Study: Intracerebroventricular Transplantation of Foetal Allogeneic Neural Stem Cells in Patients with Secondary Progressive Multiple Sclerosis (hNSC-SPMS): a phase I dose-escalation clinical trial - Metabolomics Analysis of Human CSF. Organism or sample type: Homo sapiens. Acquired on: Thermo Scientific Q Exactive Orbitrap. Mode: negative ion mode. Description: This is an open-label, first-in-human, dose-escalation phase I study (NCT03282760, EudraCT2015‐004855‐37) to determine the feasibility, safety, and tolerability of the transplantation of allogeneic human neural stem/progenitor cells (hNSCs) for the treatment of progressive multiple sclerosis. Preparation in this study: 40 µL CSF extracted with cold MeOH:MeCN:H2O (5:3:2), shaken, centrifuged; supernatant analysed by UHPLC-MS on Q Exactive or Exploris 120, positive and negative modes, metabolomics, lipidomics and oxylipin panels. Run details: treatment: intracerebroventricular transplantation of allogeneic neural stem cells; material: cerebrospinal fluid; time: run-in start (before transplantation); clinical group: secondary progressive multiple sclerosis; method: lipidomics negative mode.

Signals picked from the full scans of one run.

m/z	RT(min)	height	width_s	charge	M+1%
498.6392	0.19	7.3e5	8	-	-
680.5034	0.19	6.5e5	6	-	-
388.7129	0.19	6.2e5	6	-	-
622.5447	0.19	6.2e5	6	-	-
448.6685	0.19	5.9e5	8	-	-
616.5535	0.19	5.8e5	8	-	-
145.0609	0.19	5.7e5	11	-	-
790.4300	0.19	5.7e5	8	-	-
734.4682	0.19	5.6e5	8	-	-
556.5976	0.19	5.5e5	8	-	-
738.4623	0.19	5.2e5	6	-	-
382.7216	0.19	5.0e5	6	-	-
566.5828	0.19	4.9e5	6	-	-
674.5124	0.19	4.2e5	6	-	-
175.0241	0.19	3.9e5	5	-	-
800.4150	0.19	3.7e5	6	-	-
970.2971	0.19	3.7e5	6	-	-
274.7926	0.19	3.5e5	8	-	-
165.8366	0.19	3.1e5	5	-	-
508.6241	0.19	3.0e5	6	-	-
163.8395	0.19	2.8e5	5	-	-
624.5417	0.19	2.6e5	6	-	-
167.0197	0.19	2.5e5	17	-	-
576.5658	0.19	2.4e5	6	-	-
518.6069	0.19	2.4e5	6	-	-
332.7511	0.19	2.3e5	6	-	-
308.0992	0.19	2.3e5	6	-	-
189.0399	0.19	2.1e5	8	-	-
460.6484	0.19	2.0e5	5	-	-
195.0506	0.19	1.7e5	6	-	-
390.7099	0.19	1.7e5	6	-	-
208.8450	0.22	1.6e6	9	-	-
152.8827	0.22	1.2e6	10	-	-
150.8857	0.22	1.2e6	9	-	-
212.8391	0.22	9.9e5	9	-	-
154.8798	0.22	4.2e5	9	-	-
580.6418	0.22	1.3e5	6	-	-
642.5954	0.22	1.2e5	5	-	-
248.8380	0.24	3.1e5	9	-	-
544.6225	0.24	1.2e5	6	-	-
656.6876	0.24	1.1e5	6	-	-
292.8459	0.26	2.9e6	9	-	-
490.7665	0.26	6.2e5	8	-	-
456.8523	0.26	6.0e5	8	-	-
492.7635	0.26	5.6e5	8	-	-
466.7218	0.26	5.2e5	8	-	-
350.8045	0.26	5.1e5	8	-	-
608.6812	0.26	5.0e5	8	-	-
468.7189	0.26	4.8e5	8	-	-
548.7252	0.26	4.8e5	8	-	-
630.7287	0.26	4.8e5	8	-	-
584.6364	0.26	4.6e5	6	-	-
526.6775	0.26	4.4e5	6	-	-
550.7223	0.26	4.3e5	8	-	-
632.7257	0.26	4.2e5	8	-	-
606.6840	0.26	4.1e5	8	-	-
524.6808	0.26	3.8e5	6	-	-
582.6394	0.26	3.5e5	6	-	-
586.6337	0.26	3.4e5	6	-	-
488.7695	0.26	3.3e5	8	-	-
352.8016	0.26	3.3e5	8	-	-
528.6749	0.26	3.0e5	6	-	-
348.8074	0.26	3.0e5	8	-	-
434.8047	0.26	3.0e5	8	-	-
192.9881	0.26	2.9e5	9	-	-
610.6780	0.26	2.8e5	6	-	-
430.8106	0.26	2.8e5	8	-	-
148.9792	0.26	2.5e5	9	-	-
408.7632	0.26	2.4e5	8	-	-
410.7604	0.26	2.3e5	6	-	-
470.7160	0.26	2.3e5	8	-	-
552.7195	0.26	2.3e5	6	-	-
494.7608	0.26	2.3e5	8	-	-
546.7280	0.26	2.2e5	6	-	-
464.7247	0.26	2.1e5	6	-	-
322.8564	0.26	2.1e5	6	-	-
690.6848	0.26	2.0e5	6	-	-
666.6399	0.26	2.0e5	6	-	-
550.6390	0.26	1.9e5	6	-	-
688.6876	0.26	1.8e5	6	-	-
604.6868	0.26	1.8e5	6	-	-
284.7753	0.26	1.6e5	8	-	-
522.6835	0.26	1.6e5	6	-	-
320.8593	0.26	1.5e5	6	-	-
692.6822	0.26	1.5e5	6	-	-
588.6306	0.26	1.5e5	6	-	-
344.9039	0.26	1.5e5	6	-	-
664.6430	0.26	1.4e5	6	-	-
205.0172	0.26	1.3e5	9	-	-
530.6725	0.26	1.3e5	6	-	-
772.6868	0.26	1.1e5	5	-	-
644.5929	0.26	1.1e5	5	-	-
215.0326	0.28	8.4e6	9	1	7
338.9377	0.28	3.4e6	10	1	6
314.8934	0.28	2.9e6	9	1	4
290.8489	0.28	2.2e6	9	-	-
256.9345	0.28	1.9e6	10	1	6
420.9410	0.28	1.8e6	10	1	7
294.8428	0.28	1.5e6	9	-	-
396.8963	0.28	1.2e6	9	-	-
234.8868	0.28	1.1e6	10	-	-
398.8933	0.28	1.0e6	10	-	-
232.8897	0.28	1.0e6	10	-	-
538.8554	0.28	9.5e5	9	1	8
318.8873	0.28	9.3e5	9	-	-
478.8996	0.28	9.2e5	9	-	-
480.8966	0.28	9.1e5	9	-	-
560.9029	0.28	8.8e5	10	1	12
514.8107	0.28	8.5e5	8	-	-
374.8490	0.28	8.1e5	9	-	-
146.9821	0.28	7.9e5	9	-	-
620.8588	0.28	7.1e5	9	-	-
536.8585	0.28	6.9e5	9	-	-
596.8144	0.28	6.9e5	8	-	-
372.8519	0.28	6.5e5	8	-	-
572.7697	0.28	6.0e5	8	-	-
642.9063	0.28	5.6e5	10	-	-
678.8176	0.28	5.5e5	9	-	-
618.8617	0.28	5.5e5	9	-	-
454.8553	0.28	5.2e5	8	-	-
516.8078	0.28	5.1e5	8	-	-
512.8138	0.28	5.1e5	8	-	-
654.7731	0.28	5.1e5	8	-	-
174.9303	0.28	4.8e5	9	-	-
432.8077	0.28	4.4e5	8	-	-
574.7668	0.28	4.4e5	8	-	-
594.8172	0.28	4.3e5	8	-	-
598.8114	0.28	4.1e5	8	-	-
497.0936	0.28	4.1e5	10	1	35
250.8350	0.28	4.0e5	9	-	-
236.8839	0.28	3.9e5	8	-	-
656.7702	0.28	3.8e5	8	-	-
376.8460	0.28	3.7e5	8	-	-
342.9316	0.28	3.5e5	10	-	-
400.8903	0.28	3.4e5	9	-	-
680.8147	0.28	3.4e5	9	-	-
458.8493	0.28	3.4e5	9	-	-
736.7763	0.28	3.4e5	8	-	-
676.8206	0.28	3.3e5	9	-	-
700.8652	0.28	3.2e5	9	-	-
296.8398	0.28	3.2e5	8	-	-
622.8559	0.28	3.2e5	9	-	-
176.9274	0.28	3.1e5	9	-	-
570.7726	0.28	2.9e5	8	3	61
652.7760	0.28	2.8e5	8	-	-
712.7319	0.28	2.7e5	8	-	-
760.8210	0.28	2.7e5	8	-	-
738.7736	0.28	2.6e5	8	-	-
564.8970	0.28	2.6e5	10	-	-
482.8937	0.28	2.6e5	9	-	-
714.7290	0.28	2.4e5	8	-	-
634.7232	0.28	2.4e5	8	-	-
628.7316	0.28	2.3e5	8	-	-
704.8595	0.28	2.3e5	8	-	-
596.7312	0.28	2.3e5	6	-	-
260.9286	0.28	1.9e5	10	-	-
576.7642	0.28	1.9e5	8	-	-
572.6865	0.28	1.9e5	6	-	-
658.7677	0.28	1.9e5	8	-	-
548.6421	0.28	1.9e5	6	-	-
574.6836	0.28	1.8e5	6	-	-
758.8240	0.28	1.8e5	8	-	-
217.0480	0.28	1.7e5	9	-	-
424.9346	0.28	1.7e5	11	-	-
762.8183	0.28	1.7e5	6	-	-
598.7280	0.28	1.7e5	8	-	-
368.9482	0.28	1.6e5	8	-	-
538.7727	0.28	1.6e5	6	-	-
518.8056	0.28	1.6e5	9	-	-
600.8094	0.28	1.5e5	8	-	-
472.8001	0.28	1.5e5	8	-	-
392.9931	0.28	1.5e5	9	-	-
346.9008	0.28	1.4e5	6	-	-
734.7798	0.28	1.4e5	6	-	-
716.7268	0.28	1.4e5	5	-	-
794.7352	0.28	1.4e5	5	-	-
552.6363	0.28	1.3e5	6	-	-
354.8858	0.28	1.3e5	9	-	-
406.7660	0.28	1.3e5	6	-	-
612.6756	0.28	1.2e5	6	-	-
310.9899	0.28	1.2e5	9	-	-
796.7325	0.28	1.2e5	5	-	-
820.7772	0.28	1.1e5	6	-	-
770.6899	0.28	1.1e5	5	-	-
280.9790	0.30	3.1e6	13	1	7
502.9443	0.30	1.2e6	11	1	13
198.9751	0.30	1.2e6	11	-	-
269.0883	0.30	6.8e5	5	-	-
179.0555	0.30	6.0e5	9	-	-
644.9034	0.30	4.8e5	10	1	15
200.9722	0.30	3.7e5	11	-	-
274.8798	0.30	3.7e5	9	-	-
702.8621	0.30	3.6e5	9	-	-
272.8827	0.30	3.6e5	10	-	-
724.9099	0.30	3.3e5	9	-	-
726.9068	0.30	3.1e5	9	-	-
378.9304	0.30	2.9e5	10	-	-
562.8167	0.30	2.5e5	9	-	-
784.8655	0.30	2.3e5	9	-	-
620.7757	0.30	2.2e5	9	-	-
201.0378	0.30	2.1e5	6	-	-
438.8862	0.30	2.0e5	9	-	-
496.8448	0.30	1.9e5	8	-	-
560.8194	0.30	1.9e5	10	-	-
702.7792	0.30	1.8e5	9	-	-
808.9101	0.30	1.8e5	9	-	-
436.8889	0.30	1.8e5	9	-	-
518.8923	0.30	1.7e5	9	-	-
782.8684	0.30	1.7e5	9	-	-
622.7727	0.30	1.5e5	8	-	-
760.7383	0.30	1.4e5	8	-	-
678.7352	0.30	1.4e5	6	-	-
494.8477	0.30	1.3e5	8	-	-
618.7785	0.30	1.3e5	8	-	-
356.8830	0.30	1.3e5	9	-	-
506.9378	0.30	1.3e5	10	-	-
480.8136	0.30	1.3e5	9	-	-
786.8625	0.30	1.2e5	6	-	-
680.7326	0.30	1.2e5	6	-	-
542.8517	0.30	1.2e5	10	-	-
239.0771	0.30	1.2e5	10	-	-
594.7341	0.30	1.2e5	6	-	-
704.7769	0.30	1.2e5	8	-	-
728.9041	0.30	1.1e5	9	-	-
414.8418	0.30	1.1e5	8	-	-
362.9823	0.32	3.6e6	13	1	9
584.9475	0.32	9.7e5	11	1	14
171.0268	0.32	6.7e5	11	-	-
666.9508	0.32	5.9e5	10	-	-
296.9271	0.32	5.4e5	10	-	-
460.9338	0.32	3.7e5	9	-	-
181.0712	0.32	3.7e5	5	-	-
298.9241	0.32	3.7e5	10	-	-
668.9478	0.32	3.6e5	10	-	-
666.8682	0.32	3.4e5	6	-	-
584.8644	0.32	3.2e5	8	-	-
586.8613	0.32	3.2e5	8	-	-
644.8202	0.32	2.8e5	8	-	-
462.9307	0.32	2.6e5	8	-	-
227.0649	0.32	2.6e5	11	-	-
335.0344	0.32	2.2e5	8	-	-
642.8232	0.32	2.2e5	10	-	-
726.8239	0.32	2.0e5	8	-	-
502.8611	0.32	2.0e5	10	-	-
504.8581	0.32	1.9e5	8	-	-
724.8266	0.32	1.9e5	8	-	-
380.9272	0.32	1.9e5	10	-	-
520.8890	0.32	1.8e5	9	-	-
808.8279	0.32	1.8e5	5	-	-
784.7832	0.32	1.7e5	8	-	-
499.0407	0.32	1.7e5	9	-	-
806.9128	0.32	1.6e5	8	-	-
544.9340	0.32	1.5e5	10	-	-
646.8171	0.32	1.4e5	9	-	-
340.8514	0.32	1.4e5	9	-	-
420.8578	0.32	1.2e5	10	-	-
253.0308	0.32	1.2e5	10	-	-
806.8306	0.32	1.2e5	5	-	-
305.0235	0.34	8.2e6	8	1	9
387.0267	0.34	7.9e6	8	1	11
469.0297	0.34	4.5e6	8	1	12
223.0200	0.34	4.2e6	10	1	5
551.0330	0.34	2.9e6	6	1	16
444.9854	0.34	2.2e6	13	1	13
526.9885	0.34	1.8e6	11	1	13
633.0363	0.34	1.7e6	6	1	18
608.9920	0.34	1.4e6	9	1	18
715.0396	0.34	9.4e5	6	1	21
320.9715	0.34	8.6e5	10	-	-
690.9951	0.34	8.5e5	8	1	17
484.9779	0.34	6.8e5	8	-	-
402.9747	0.34	6.3e5	9	1	12
608.9089	0.34	5.4e5	8	-	-
690.9122	0.34	5.3e5	8	-	-
526.9054	0.34	4.3e5	8	-	-
772.9984	0.34	4.3e5	8	-	-
591.0257	0.34	4.1e5	6	-	-
610.9056	0.34	3.7e5	8	-	-
692.9094	0.34	3.5e5	5	-	-
748.9539	0.34	3.5e5	8	-	-
566.9810	0.34	3.4e5	8	-	-
772.9157	0.34	3.4e5	6	-	-
668.8648	0.34	3.1e5	6	-	-
417.0375	0.34	3.0e5	6	-	-
542.9368	0.34	3.0e5	9	-	-
322.9685	0.34	2.7e5	9	-	-
528.9022	0.34	2.6e5	8	-	-
748.8716	0.34	2.6e5	6	-	-
830.9571	0.34	2.6e5	6	-	-
855.0017	0.34	2.4e5	6	-	-
750.8681	0.34	2.4e5	6	-	-
854.9186	0.34	2.3e5	6	-	-
830.8741	0.34	2.2e5	5	-	-
750.9512	0.34	2.2e5	10	-	-
774.9128	0.34	2.1e5	6	-	-
486.9745	0.34	2.1e5	10	-	-
879.0457	0.34	2.1e5	5	-	-
238.9681	0.34	2.1e5	9	-	-
566.8975	0.34	1.9e5	6	-	-
832.8715	0.34	1.8e5	5	-	-
542.9621	0.34	1.8e5	10	-	-
280.8957	0.34	1.7e5	8	-	-
446.8991	0.34	1.7e5	10	-	-
648.9007	0.34	1.7e5	6	-	-
856.9163	0.34	1.6e5	5	-	-
730.9034	0.34	1.6e5	5	-	-
460.9588	0.34	1.5e5	6	-	-
673.0288	0.34	1.5e5	5	-	-
832.9555	0.34	1.5e5	6	-	-
774.9959	0.34	1.4e5	6	-	-
484.8945	0.34	1.3e5	6	-	-
624.8556	0.34	1.3e5	10	-	-
650.8983	0.34	1.2e5	5	-	-
378.9561	0.34	1.2e5	11	-	-
141.0159	0.36	1.4e7	10	1	4
345.0159	0.36	1.7e6	8	1	10
410.9877	0.36	1.3e6	8	1	13
427.0190	0.36	1.3e6	7	1	12
574.9942	0.36	1.0e6	6	1	15
492.9911	0.36	1.0e6	8	1	12
509.0222	0.36	9.5e5	7	1	13
656.9976	0.36	9.2e5	6	1	15
632.9531	0.36	8.6e5	6	1	16
550.9499	0.36	8.6e5	7	1	13
468.9465	0.36	6.9e5	7	-	-
739.0009	0.36	6.7e5	6	1	20
263.0128	0.36	6.3e5	8	-	-
714.9566	0.36	6.3e5	6	1	18
796.9598	0.36	4.8e5	5	-	-
797.0428	0.36	4.2e5	6	1	21
821.0040	0.36	3.7e5	6	-	-
590.9423	0.36	3.3e5	6	-	-
878.9626	0.36	3.2e5	5	-	-
672.9452	0.36	2.6e5	5	-	-
567.0066	0.36	2.6e5	6	-	-
508.9389	0.36	2.5e5	6	-	-
181.0087	0.36	2.3e5	8	-	-
470.9433	0.36	2.3e5	6	-	-
364.8957	0.36	2.3e5	8	-	-
373.0110	0.36	2.2e5	8	-	-
903.0069	0.36	2.1e5	4	-	-
403.0005	0.36	1.9e5	8	-	-
485.0037	0.36	1.9e5	7	-	-
291.0079	0.36	1.9e5	8	-	-
624.9656	0.36	1.7e5	6	-	-
754.9466	0.36	1.7e5	5	-	-
306.9372	0.36	1.6e5	6	-	-
455.0142	0.36	1.6e5	6	-	-
649.0101	0.36	1.6e5	6	-	-
798.9576	0.36	1.5e5	5	-	-
960.9658	0.36	1.4e5	4	-	-
985.0095	0.36	1.4e5	4	-	-
568.8951	0.36	1.3e5	5	-	-
537.0171	0.36	1.3e5	6	-	-
566.9234	0.36	1.2e5	6	-	-
902.9256	0.36	1.2e5	4	-	-
937.0043	0.36	1.2e5	5	-	-
656.9143	0.36	1.2e5	4	-	-
328.9846	0.38	8.3e5	7	1	8
246.9812	0.38	5.7e5	7	1	6
532.9835	0.38	2.9e5	6	-	-
614.9866	0.38	2.9e5	6	-	-
696.9900	0.38	2.4e5	4	-	-
450.9804	0.38	2.3e5	7	-	-
225.0074	0.38	2.2e5	17	-	-
368.9771	0.38	1.6e5	7	-	-
778.9929	0.38	1.4e5	4	-	-
672.9716	0.38	1.4e5	5	-	-
590.9679	0.38	1.3e5	5	-	-
680.9586	0.38	1.3e5	5	-	-
286.9740	0.40	1.3e5	6	-	-
447.0350	0.42	1.2e5	11	1	25
261.0986	0.43	4.7e5	14	1	9
283.0288	0.43	2.0e5	21	-	-
365.0319	0.44	1.4e5	13	1	25
149.0086	0.52	2.2e6	14	1	3
150.0081	0.52	2.3e5	10	1	5
137.0710	0.52	1.1e5	45	1	8
165.0400	0.54	3.2e6	11	1	4
166.0396	0.54	3.4e5	11	1	7
241.0389	0.55	2.2e5	9	-	-
223.3780	1.11	2.5e5	2	-	-
222.6827	1.11	2.4e5	2	-	-
150.0662	1.13	1.2e5	4	-	-
137.0709	1.13	1.2e5	13	-	-
222.6786	1.14	1.5e5	3	-	-
223.3751	1.16	2.7e5	5	1	14
223.3723	1.33	1.2e5	3	-	-
222.6837	1.35	2.0e5	2	-	-
331.0528	1.37	1.8e5	5	1	21
318.0362	1.38	1.7e5	6	-	-
319.0337	1.38	1.2e5	6	-	-
317.0370	1.38	9.3e5	6	-	-
297.0471	1.42	2.1e6	16	-	-
298.0462	1.42	3.5e5	16	-	-
299.0438	1.42	2.8e5	16	1	14
222.6837	1.43	2.9e5	3	-	-
473.2181	1.44	1.3e6	5	1	28
203.0226	1.44	3.5e5	116	-	-
301.0775	1.44	3.2e5	5	-	-
